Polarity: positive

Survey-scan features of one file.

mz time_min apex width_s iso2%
943.501 3.90 5.0e3 2 -
786.759 3.90 4.3e3 3 -
943.910 3.90 4.3e3 2 -
400.272 3.90 3.6e3 28 -
973.710 3.91 5.3e3 4 -
943.298 3.91 3.2e3 2 -
974.303 3.91 4.3e3 1 -
818.076 3.91 3.3e3 3 -
255.010 3.91 3.3e3 18 -
399.769 3.92 7.3e3 26 -
973.909 3.92 6.6e3 3 -
974.108 3.92 6.3e3 2 -
811.602 3.92 5.5e3 2 -
758.566 3.92 5.3e3 14 -
788.619 3.92 3.3e3 4 -
763.108 3.93 3.6e3 3 -
808.583 3.94 4.5e3 8 -
774.711 3.95 3.7e3 3 -
782.566 3.96 1.5e4 16 -
288.214 3.96 1.0e4 2 -
787.602 3.96 4.4e3 5 -
848.064 3.96 4.2e3 2 -
797.165 3.97 1.2e4 6 -
841.453 3.97 9.3e3 3 -
890.826 3.97 8.8e3 2 -
688.644 3.97 8.3e3 4 -
783.571 3.97 7.1e3 6 -
956.357 3.99 6.0e3 2 -
797.379 3.99 4.9e3 3 -
837.064 3.99 3.7e3 3 -
946.375 3.99 6.9e3 3 -
758.564 3.99 4.0e3 3 -
956.210 4.00 4.6e3 2 -
836.937 4.00 4.5e3 2 -
231.908 4.01 8.9e3 21 -
836.133 4.02 6.9e3 3 -
272.936 4.02 6.5e3 5 -
126.997 4.03 3.4e3 6 -
768.835 4.03 3.3e3 2 -
757.357 4.04 6.8e3 2 -
